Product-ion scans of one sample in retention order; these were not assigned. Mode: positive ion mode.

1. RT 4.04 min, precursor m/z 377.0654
90.028:20.8
105.067:16.2
114.913:21.3
123.115:15.7
139.967:21.7
145.049:18.7
157.030:18.3
163.019:17.0
167.997:19.2
171.086:18.3
184.940:19.6
186.002:20.0
189.065:17.4
202.103:18.7
205.954:17.0
215.015:16.6
219.073:16.2
222.991:14.9
233.049:16.6
249.007:20.4
250.167:16.6
252.110:26.4
291.119:24.3
292.115:15.7
293.133:17.9
295.198:15.3
307.034:22.6
310.342:19.6
318.050:17.0
319.134:20.0
320.066:19.2
320.113:58.7
321.062:27.7
335.139:100.0
336.132:19.2
336.180:17.0

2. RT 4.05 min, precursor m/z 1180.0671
108.888:7.9
226.943:13.5
258.144:9.8
259.057:100.0
259.126:7.7
260.058:16.4
260.137:10.6
261.057:13.8
263.153:10.6
277.071:6.6
347.848:6.1
374.965:7.9
467.366:7.1
510.669:9.8
573.021:8.7
623.950:6.9
629.561:11.6
668.694:11.1
668.992:11.6
704.013:9.5
716.206:8.7
726.169:7.1
737.735:8.5
768.281:7.9
819.668:7.4
826.920:8.7
831.368:8.2
854.569:12.7
897.069:10.1
912.744:8.2
943.997:57.7
944.096:9.5
944.928:6.3
945.006:13.5
946.023:7.9
957.567:8.7

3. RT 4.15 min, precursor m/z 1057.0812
133.987:21.3
134.029:19.3
136.068:30.9
137.081:22.2
204.056:16.9
277.134:20.3
283.750:15.5
362.070:12.1
416.813:10.6
515.163:13.0
544.680:15.5
608.810:12.6
640.409:13.0
642.910:12.6
644.117:9.2
651.955:15.9
656.460:5.8
659.493:7.2
661.375:13.0
714.104:16.4
741.465:22.2
742.723:12.6
773.713:4.8
779.337:9.7
806.682:16.4
827.728:17.4
905.692:12.1
922.862:11.6
939.046:4.3
943.883:22.2
943.984:100.0
944.988:30.0
951.750:7.2

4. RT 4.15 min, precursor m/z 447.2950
202.113:22.3
204.255:9.4
229.107:18.8
235.096:23.3
244.110:21.3
251.046:14.4
259.056:20.8
268.169:5.4
291.928:20.3
306.845:17.3
315.118:14.4
332.799:22.3
343.028:17.8
359.104:13.4
360.040:17.8
410.288:21.8
447.296:100.0

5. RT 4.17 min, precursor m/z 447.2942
102.094:43.3
116.102:24.8
172.074:23.4
250.926:29.1
260.901:24.8
268.230:36.2
273.208:21.3
294.214:27.7
297.123:12.8
334.202:39.7
334.857:29.1
337.090:12.1
340.173:41.1
344.718:17.0
360.232:24.8
367.064:7.1
439.040:25.5
447.294:100.0

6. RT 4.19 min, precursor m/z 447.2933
102.027:27.3
144.986:15.9
154.093:19.9
184.967:18.8
208.929:18.2
232.038:26.7
277.170:15.3
285.122:21.0
293.167:22.7
313.206:13.6
340.052:25.0
368.182:25.6
380.194:22.7
391.441:21.6
447.289:100.0

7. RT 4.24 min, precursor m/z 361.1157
52.021:21.2
86.095:65.9
86.115:22.7
87.102:17.7
97.018:17.3
101.862:16.1
117.022:14.9
120.862:15.3
123.117:27.4
145.049:16.9
152.907:14.5
167.979:14.1
192.881:19.6
197.018:19.6
202.104:19.6
202.128:24.3
205.158:18.0
210.026:14.1
211.040:18.0
212.051:15.7
214.032:18.4
214.048:18.8
225.062:18.8
226.053:15.3
231.997:100.0
233.016:16.9
233.995:14.1
235.002:24.3
236.958:14.9
251.924:19.6
254.153:20.4
261.036:17.3
262.966:20.0
288.025:16.1
290.030:14.5
334.806:20.8

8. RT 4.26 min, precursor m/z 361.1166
86.099:27.3
87.096:13.5
99.046:12.4
116.109:11.5
128.109:10.3
133.067:10.9
145.048:15.0
148.992:11.5
158.102:14.1
158.923:12.1
161.865:11.2
163.999:12.6
168.116:11.2
187.147:15.6
196.106:11.2
197.044:17.4
201.037:10.6
202.099:10.6
203.877:19.4
210.036:19.1
211.046:11.8
214.044:21.8
216.125:13.2
224.059:11.2
225.055:12.4
228.030:10.6
228.063:12.6
228.120:13.5
231.998:100.0
233.002:25.0
233.991:23.5
246.011:23.5
251.056:12.1
290.017:10.6
296.369:13.5
324.217:14.4

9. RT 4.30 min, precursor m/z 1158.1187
106.036:17.0
173.975:13.7
219.203:7.9
226.952:18.1
233.140:7.9
233.250:12.3
237.108:100.0
237.163:9.1
238.116:11.4
239.092:14.6
239.166:11.4
241.117:22.8
241.177:7.3
255.115:11.1
317.142:11.4
377.080:8.8
557.505:14.3
642.693:9.1
730.526:8.2
770.821:10.8
771.650:16.1
792.618:9.4
805.857:7.9
812.793:7.3
824.679:7.3
828.696:9.4
847.978:10.5
885.720:8.8
921.967:7.6
943.935:8.8
943.995:8.2
944.965:7.6
954.405:9.6
977.590:11.4
991.761:9.9
1027.765:7.0

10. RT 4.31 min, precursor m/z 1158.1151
110.108:14.7
133.980:12.8
213.023:14.7
220.268:11.7
225.055:16.2
226.958:24.1
237.106:100.0
238.108:15.0
239.088:20.3
239.166:13.9
242.062:18.8
445.058:15.0
601.779:16.2
612.819:15.0
614.856:13.5
653.099:13.5
654.722:10.2
687.972:13.2
747.389:11.7
749.671:17.7
774.882:17.3
803.672:14.7
813.247:11.3
826.183:10.5
840.299:12.4
853.946:11.3
858.320:13.9
861.606:10.5
868.578:10.2
885.270:11.7
886.046:12.8
933.753:13.9
943.993:29.0
944.983:12.0
946.048:15.0
1106.435:12.8

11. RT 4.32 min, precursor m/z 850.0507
100.990:16.6
133.980:23.0
189.929:25.1
197.967:24.6
236.970:18.2
243.103:23.0
281.902:23.5
299.912:13.4
328.957:19.8
363.014:20.8
370.891:23.0
386.789:24.1
431.065:13.9
440.910:14.4
442.144:15.0
460.981:22.5
461.267:21.9
486.929:27.8
488.094:16.6
494.884:17.1
529.793:17.7
554.886:22.5
568.964:26.2
591.221:18.7
599.140:28.9
609.542:23.0
615.122:16.6
626.882:17.1
635.954:16.6
675.977:27.8
676.866:14.4
681.244:28.9
694.712:19.8
758.575:15.0
808.000:100.0
809.001:15.5

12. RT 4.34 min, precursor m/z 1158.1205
74.905:18.8
78.919:16.0
165.089:8.8
233.144:9.7
236.967:6.3
237.109:100.0
238.110:25.4
239.113:11.3
239.160:7.8
239.203:7.8
239.751:8.5
241.069:12.2
261.104:16.0
287.123:12.5
523.809:6.9
576.787:7.8
577.858:9.4
616.708:10.0
622.108:18.5
769.716:11.9
771.031:8.5
773.205:12.5
801.812:8.1
826.486:6.9
856.893:13.8
859.832:12.9
889.907:12.2
943.961:16.0
945.014:11.3
946.239:6.9
949.253:8.8
961.662:13.5
966.860:10.0
993.956:8.8
999.687:11.3
1048.266:8.1

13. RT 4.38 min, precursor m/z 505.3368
123.110:16.7
131.048:14.5
132.872:17.2
149.050:15.4
234.035:18.1
236.018:18.1
237.148:15.4
246.013:20.3
253.110:12.8
277.147:17.6
283.160:14.1
284.179:15.4
291.184:14.5
294.808:13.2
310.910:19.4
311.191:12.8
330.652:22.5
334.900:12.8
338.080:15.4
348.171:16.7
367.766:18.9
371.247:13.2
380.819:13.2
381.087:18.1
391.858:18.1
392.848:18.1
395.064:18.1
420.204:15.9
424.261:19.8
425.431:14.5
427.214:13.2
451.962:14.5
455.175:18.5
476.801:17.6
500.514:18.9
505.337:100.0

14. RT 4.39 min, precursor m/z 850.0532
175.983:36.6
250.170:32.7
259.938:22.9
270.897:32.7
292.853:21.6
308.972:22.2
319.938:16.3
321.745:28.1
401.939:21.6
432.140:18.3
461.973:23.5
473.032:21.6
474.948:27.4
510.763:21.6
510.979:27.4
535.595:19.6
565.769:17.7
578.729:24.2
597.412:19.6
617.024:15.7
650.629:17.0
654.192:29.4
656.995:22.2
665.152:16.3
670.141:21.6
675.939:19.6
675.976:36.6
684.895:24.8
695.993:23.5
774.549:26.1
808.003:100.0
808.059:26.1
808.980:22.9
809.065:15.7
810.213:20.9
850.065:19.0

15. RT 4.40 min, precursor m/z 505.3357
107.049:7.7
131.004:5.3
164.055:3.9
177.940:4.7
193.041:3.3
198.962:4.6
200.918:3.9
207.164:5.4
232.205:4.7
267.869:5.1
278.896:4.1
282.129:5.0
298.975:5.3
334.016:4.0
337.137:3.1
343.146:4.7
345.206:3.1
348.293:4.1
368.854:4.4
371.224:5.5
372.214:4.9
372.810:2.3
396.751:2.7
397.211:5.3
415.237:5.3
424.274:6.0
428.861:3.6
446.869:4.9
451.961:1.8
455.378:5.0
466.879:3.3
468.257:4.1
481.044:5.6
487.306:2.6
500.723:3.6
505.334:100.0

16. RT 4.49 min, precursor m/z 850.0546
176.018:15.5
295.075:14.4
331.699:11.4
338.058:14.0
359.937:17.0
360.205:12.5
388.975:12.1
422.782:16.3
432.935:12.5
451.957:12.5
476.814:11.7
481.013:13.6
508.866:12.5
537.402:11.4
546.785:12.1
564.042:18.2
569.818:11.0
572.854:12.1
581.216:12.5
581.792:15.9
590.915:11.7
595.355:11.0
612.764:15.5
648.817:17.0
655.959:19.7
662.905:12.9
675.732:13.6
675.978:27.3
676.063:14.4
704.160:15.9
769.003:11.4
808.001:100.0
808.276:11.7
808.988:14.0
810.025:12.5
811.011:19.7

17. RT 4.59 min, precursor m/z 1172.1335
113.064:14.0
149.846:8.6
184.021:5.4
199.108:11.4
245.109:7.3
250.006:9.8
251.125:100.0
251.175:8.6
252.132:28.2
252.189:7.3
253.182:8.8
253.918:8.8
269.134:7.8
270.029:5.2
298.136:10.6
537.393:8.3
600.749:10.4
639.925:7.0
732.765:7.3
755.135:13.5
791.642:11.1
813.752:8.8
889.704:9.3
910.232:14.5
913.616:11.9
915.861:9.8
932.585:11.7
935.968:10.9
943.942:7.3
944.015:28.0
945.038:7.3
945.968:7.3
957.148:10.4
967.905:8.3
969.609:6.7
971.326:9.1

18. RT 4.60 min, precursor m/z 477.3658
100.992:15.7
117.156:25.9
119.074:19.8
146.927:23.4
179.102:18.8
191.920:21.8
196.036:30.5
197.127:14.7
202.116:17.3
203.110:9.6
205.041:20.3
236.165:13.7
238.117:15.2
247.915:10.2
249.139:22.3
250.177:100.0
251.021:11.7
251.124:32.5
251.177:48.7
252.714:6.6
266.148:12.2
278.859:22.3
302.080:15.2
306.971:21.3
313.227:16.7
344.024:19.8
350.082:20.3
359.239:4.6
383.913:28.4
429.294:21.3
456.415:22.3
475.260:12.7
475.303:19.3

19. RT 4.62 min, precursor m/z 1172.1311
215.105:7.6
249.142:7.0
250.178:7.0
251.123:100.0
251.724:4.8
252.125:14.8
253.122:6.0
254.200:4.8
292.128:7.2
367.212:8.6
425.196:7.4
500.812:9.6
518.864:7.4
550.543:7.2
598.774:7.6
648.239:7.4
696.281:7.8
697.626:5.0
736.832:8.0
744.747:8.0
765.254:7.6
766.687:4.8
769.174:4.2
792.790:8.8
823.638:5.6
831.425:4.2
853.829:4.6
884.369:5.6
902.663:6.0
903.094:9.2
931.388:7.0
943.994:21.0
944.993:11.2
989.561:6.0
1015.987:6.6
1140.705:6.4

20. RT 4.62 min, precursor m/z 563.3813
58.973:18.1
179.011:18.9
180.076:14.8
203.902:13.2
210.064:15.2
226.113:16.5
232.961:9.9
245.009:14.8
250.189:10.3
251.011:12.8
277.117:16.5
282.179:14.4
299.020:16.9
301.002:15.2
309.924:16.5
312.160:11.9
322.081:7.8
329.882:17.3
354.805:9.9
370.369:19.8
375.867:17.3
379.119:13.2
382.845:12.3
389.961:11.9
395.475:16.1
412.852:16.9
436.504:17.3
437.873:5.8
470.015:17.3
482.083:4.9
492.120:15.6
503.216:18.9
505.334:11.1
563.381:100.0

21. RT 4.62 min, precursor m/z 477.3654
46.028:10.0
150.192:9.5
158.206:7.4
167.185:8.1
181.095:13.2
181.113:4.2
185.045:11.8
188.166:5.1
203.934:7.7
204.896:16.7
219.898:8.4
229.071:8.8
245.205:11.4
249.192:9.3
250.085:5.6
250.176:100.0
251.125:19.5
251.179:16.0
253.132:2.1
263.809:7.0
305.031:9.7
305.974:11.6
306.162:11.1
306.936:5.3
318.213:4.4
320.678:3.9
321.110:9.1
323.221:7.9
328.896:10.2
344.182:10.2
385.208:9.7
440.095:2.1
461.553:5.6
475.273:7.2
475.320:7.4

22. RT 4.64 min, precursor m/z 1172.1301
108.148:6.7
133.985:9.6
166.039:6.9
215.780:6.9
249.092:8.2
250.180:5.9
250.280:6.5
251.125:100.0
252.128:16.9
253.217:6.9
256.025:7.5
260.076:8.0
465.037:9.4
521.843:6.5
553.855:7.1
630.750:5.7
659.222:7.8
683.739:7.5
697.748:7.1
704.784:7.5
714.210:7.1
760.560:10.0
773.221:5.7
827.991:9.0
862.751:8.0
864.173:8.4
908.642:7.8
923.763:5.9
943.968:13.5
943.987:21.8
944.060:6.9
944.157:9.2
974.505:8.0
991.021:5.9
1002.816:6.7
1042.686:11.0

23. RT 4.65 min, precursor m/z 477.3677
107.049:8.9
126.893:5.1
153.055:6.4
160.965:3.3
202.065:7.1
203.059:9.3
205.971:4.2
248.840:5.1
249.098:10.2
250.076:2.7
250.110:5.1
250.132:13.5
250.177:100.0
250.832:4.9
250.923:7.3
251.121:18.0
251.181:25.7
251.218:10.4
252.132:16.8
253.192:5.1
253.994:4.0
255.108:4.4
285.136:8.9
286.148:8.4
291.041:6.2
293.130:9.3
299.189:5.1
301.051:8.4
312.977:8.6
316.221:8.9
335.757:3.5
344.257:5.8
366.938:10.6
371.800:5.3
419.295:8.9
475.282:7.1

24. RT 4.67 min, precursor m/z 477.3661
74.015:8.3
102.092:4.2
146.830:4.0
202.079:5.1
232.002:3.2
233.846:8.2
242.957:10.1
249.142:9.1
249.755:5.5
250.176:100.0
250.901:2.1
251.123:11.8
251.175:15.9
252.180:6.3
252.810:8.0
263.092:7.2
267.149:6.6
273.152:5.1
286.162:5.5
286.896:4.9
306.142:6.3
327.919:7.4
341.908:4.0
348.888:7.0
363.177:5.1
367.270:8.3
431.297:6.3
431.950:6.5
475.292:7.2

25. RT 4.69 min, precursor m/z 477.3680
59.949:10.5
94.063:5.0
144.103:9.4
162.940:6.1
182.103:6.3
197.063:9.2
223.145:6.1
224.921:9.0
227.870:8.1
228.120:12.0
230.184:5.9
249.139:7.0
249.969:10.9
250.176:100.0
250.249:5.3
251.176:9.8
265.078:8.5
281.865:7.7
284.149:8.1
285.018:13.6
291.258:6.1
359.258:10.5
379.875:6.1
386.092:7.9
406.840:7.9
411.055:9.0
420.804:4.4
428.828:8.1
451.023:7.2
457.177:12.3
475.307:11.6
475.364:9.4

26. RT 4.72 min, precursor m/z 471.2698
81.025:15.5
81.909:6.7
127.990:10.0
148.958:16.3
152.015:15.1
162.940:14.2
180.070:15.9
201.041:15.5
247.132:52.7
248.138:18.8
248.166:12.5
249.308:6.7
249.896:6.7
250.180:100.0
250.224:6.7
250.302:4.2
251.175:26.0
251.800:5.9
251.993:9.6
265.156:22.6
269.114:12.1
278.049:23.4
294.959:15.5
301.068:7.5
312.030:11.3
317.848:5.0
317.890:13.8
374.868:3.8
427.181:10.9
445.183:11.7
452.906:11.3
453.173:15.1
458.092:5.0

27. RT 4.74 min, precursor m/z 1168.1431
126.108:22.5
162.169:18.6
167.082:17.7
198.045:21.2
236.890:13.9
245.078:13.0
245.146:14.3
247.085:18.2
247.129:100.0
248.132:49.3
248.169:16.9
250.174:15.6
251.122:13.4
265.137:16.5
266.145:15.6
326.348:14.3
462.679:22.1
535.802:23.8
649.284:19.5
657.001:17.3
664.255:13.9
718.968:19.5
737.335:13.9
759.189:20.3
792.270:15.1
832.872:13.9
845.956:16.5
887.266:29.0
901.235:13.4
943.338:22.9
943.970:35.5
944.013:26.8
944.965:28.6
945.008:13.0
946.765:14.7
1032.703:13.9

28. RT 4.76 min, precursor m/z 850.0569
135.005:22.5
200.780:21.9
207.024:27.2
215.959:18.9
225.808:19.5
226.113:24.9
319.920:19.5
339.227:17.7
340.915:20.7
415.899:18.3
432.931:45.0
451.945:17.7
464.981:23.7
468.847:17.7
512.155:17.7
512.298:17.2
522.803:23.7
523.941:27.8
524.748:32.5
552.044:18.9
563.953:30.2
576.839:21.9
578.222:24.9
614.802:17.2
616.857:29.0
656.001:22.5
661.882:23.1
673.639:18.9
675.982:42.0
676.975:16.6
695.269:17.7
807.987:100.0
808.532:19.5
808.983:30.8
809.020:39.6
847.057:16.6

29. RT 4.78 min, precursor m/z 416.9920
85.934:29.5
107.964:25.6
120.895:31.4
123.005:35.3
124.007:30.8
124.120:27.6
132.953:22.4
132.996:23.1
147.062:25.0
152.986:29.5
155.048:33.3
158.861:22.4
158.974:100.0
159.976:26.9
160.972:82.7
161.974:46.8
162.968:30.8
162.989:22.4
173.888:21.8
193.883:26.3
199.055:26.9
203.025:28.2
219.041:24.4
229.008:37.2
232.946:25.6
245.967:28.9
262.208:26.3
269.866:29.5
283.106:25.6
295.085:28.9
300.019:32.7
331.225:34.0
340.853:28.9
353.139:19.9
377.239:28.2
396.264:25.6

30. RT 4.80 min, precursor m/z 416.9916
61.011:14.9
63.087:9.3
74.920:14.6
92.077:11.2
99.109:10.9
117.926:11.5
118.994:11.5
122.108:14.3
122.995:24.5
125.002:13.4
141.854:13.7
156.071:12.4
158.976:73.9
159.018:10.2
159.979:21.1
160.973:100.0
161.968:14.9
162.970:14.0
166.044:11.2
170.101:12.7
202.105:11.8
229.014:10.9
233.146:12.1
241.062:14.6
255.980:19.6
267.921:14.3
271.120:11.8
296.873:13.0
301.095:21.1
301.161:10.6
311.113:13.7
332.062:10.6
341.198:9.9
345.276:9.9
361.173:9.6
416.996:10.6

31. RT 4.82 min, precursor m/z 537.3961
95.945:38.7
115.035:47.3
135.985:38.7
191.956:59.1
217.048:40.9
221.160:46.2
225.859:52.7
226.080:46.2
234.906:39.8
251.838:52.7
268.987:40.9
277.173:26.9
296.204:34.4
316.072:57.0
316.317:51.6
320.946:41.9
321.927:40.9
323.085:48.4
324.217:34.4
324.866:43.0
337.952:39.8
368.801:33.3
384.045:34.4
390.103:25.8
408.066:47.3
413.912:40.9
426.984:25.8
430.045:49.5
430.503:65.6
434.116:39.8
438.160:34.4
447.285:36.5
453.940:36.5
492.165:35.5
518.357:52.7
537.399:100.0

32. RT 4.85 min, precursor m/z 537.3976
74.989:43.8
137.055:41.9
175.074:44.8
227.858:53.3
240.871:33.3
246.070:31.4
246.935:40.0
251.122:29.5
283.948:30.5
299.891:40.0
302.904:44.8
304.312:9.5
318.096:39.0
322.856:30.5
324.834:33.3
330.960:29.5
341.232:32.4
357.883:41.9
369.210:21.9
371.205:46.7
379.895:32.4
381.907:32.4
389.058:44.8
391.343:11.4
394.863:28.6
395.472:17.1
422.906:30.5
468.261:18.1
469.955:38.1
480.974:18.1
483.369:18.1
498.757:33.3
529.139:16.2
535.351:24.8
537.397:100.0

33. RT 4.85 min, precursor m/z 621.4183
169.048:5.9
169.942:5.5
170.049:7.2
200.927:7.2
228.899:6.0
250.170:6.8
271.234:8.7
294.689:6.0
297.041:8.1
299.137:9.3
315.203:6.4
316.898:9.1
322.860:7.6
345.121:4.9
359.405:7.6
395.484:7.2
400.821:6.0
423.041:7.4
466.570:7.4
472.790:10.4
475.876:4.9
498.495:9.6
500.016:8.7
506.951:8.5
520.757:5.9
538.891:7.0
543.079:6.2
552.259:5.9
559.024:8.3
564.033:5.7
571.788:9.8
574.900:6.0
581.130:7.2
607.446:5.1
619.326:5.1
621.417:100.0

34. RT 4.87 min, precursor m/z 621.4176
158.946:5.7
198.962:4.8
211.052:4.4
212.121:6.4
214.134:7.7
215.070:4.9
249.095:4.2
314.659:3.6
316.115:3.5
331.170:6.1
366.892:5.5
371.251:7.3
372.806:6.4
376.825:4.5
378.782:3.9
390.949:6.0
391.153:6.3
395.693:4.7
461.780:5.5
468.851:4.1
471.371:6.3
476.350:5.7
477.797:3.9
487.315:4.5
487.548:7.3
497.522:5.7
547.251:4.9
548.630:5.5
563.896:5.2
569.358:4.5
572.340:4.8
581.413:4.7
601.593:5.2
617.652:4.4
619.137:4.4
621.418:100.0

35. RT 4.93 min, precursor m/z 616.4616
107.961:66.7
144.941:88.2
175.126:94.1
176.100:70.6
183.098:51.0
242.960:47.1
275.952:37.3
310.882:72.6
315.111:76.5
331.145:60.8
335.119:51.0
346.843:60.8
370.224:64.7
393.803:82.4
442.487:76.5
443.924:39.2
452.414:45.1
473.950:84.3
516.795:100.0
526.861:66.7
535.839:51.0
556.026:90.2
556.552:41.2
559.273:100.0
582.210:62.7

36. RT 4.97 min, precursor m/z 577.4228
68.924:11.7
97.066:13.7
106.959:10.1
108.038:11.2
110.075:11.9
121.098:15.9
131.086:18.4
143.087:15.7
144.833:11.2
145.102:38.8
146.110:10.1
147.118:18.2
148.121:9.9
159.117:16.1
161.121:11.9
171.115:26.2
173.141:13.5
176.144:11.0
183.124:11.7
185.136:9.9
190.178:10.3
197.133:30.7
202.105:10.3
211.149:15.5
213.163:45.8
215.142:17.9
215.979:11.9
225.162:13.5
232.166:11.0
243.202:12.1
253.194:100.0
254.192:22.9
271.204:48.0
271.237:11.0
272.209:14.4
289.222:12.6

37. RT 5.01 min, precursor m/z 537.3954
105.067:56.5
107.966:64.5
135.974:56.5
136.983:69.4
158.961:90.3
181.044:56.5
181.084:67.7
197.088:74.2
208.955:56.5
229.924:48.4
235.175:67.7
236.967:53.2
248.075:72.6
249.151:77.5
264.136:54.9
280.867:58.1
289.878:43.6
293.153:56.5
298.109:53.2
306.863:53.2
312.009:56.5
315.102:100.0
317.929:58.1
321.071:74.2
322.245:58.1
324.895:74.2
343.035:80.7
349.212:46.8
390.969:59.7
411.386:91.9
430.871:77.5
441.090:46.8
464.831:41.9
467.775:46.8
477.193:46.8
515.222:62.9

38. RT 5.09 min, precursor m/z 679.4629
210.841:9.2
228.869:5.9
250.863:7.9
262.105:8.3
278.783:5.9
313.097:5.9
316.728:6.1
316.986:7.2
329.171:7.2
345.987:7.0
353.891:6.8
363.181:6.1
372.845:9.0
372.883:10.7
377.188:8.8
378.275:10.9
385.232:8.3
398.255:7.9
400.786:7.7
404.856:7.0
407.857:7.0
411.168:9.4
414.816:10.1
431.818:6.3
437.178:8.1
441.299:7.7
487.320:8.8
508.185:5.5
511.902:8.5
514.364:7.4
526.427:7.2
549.316:8.1
562.130:7.0
613.066:7.2
633.548:6.8
679.454:100.0

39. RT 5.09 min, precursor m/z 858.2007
130.086:50.0
133.978:50.0
148.096:49.0
161.041:42.8
292.122:28.6
310.005:39.8
321.064:38.8
347.049:100.0
348.063:33.7
349.072:49.0
352.055:74.5
353.057:46.9
363.048:47.9
364.058:35.7
366.214:36.7
386.769:41.8
397.330:42.8
429.938:29.6
459.764:35.7
481.782:53.1
488.908:43.9
542.977:35.7
558.813:31.6
560.956:32.6
599.915:31.6
633.763:32.6
650.081:29.6
652.661:38.8
668.849:31.6
669.719:33.7
676.747:37.7
678.089:28.6
680.792:34.7
693.101:89.8
694.089:85.7
711.129:31.6

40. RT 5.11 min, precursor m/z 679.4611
215.149:4.2
225.904:3.1
229.080:3.7
261.072:3.2
261.152:2.9
316.186:2.8
331.210:4.7
337.079:4.1
343.851:5.7
344.999:3.6
368.045:3.8
377.896:3.4
383.118:4.1
387.979:4.6
395.931:4.6
422.750:2.8
424.823:4.3
435.885:3.4
465.934:4.6
492.682:2.6
502.003:3.2
539.707:3.4
549.582:2.4
565.996:4.0
591.816:3.8
647.764:2.8
660.863:2.5
674.047:2.4
679.460:100.0

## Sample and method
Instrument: maXis
Extract: methanol
Run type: standard
Dose: 10 µM
Title: NIH Pharmacologically Active Library
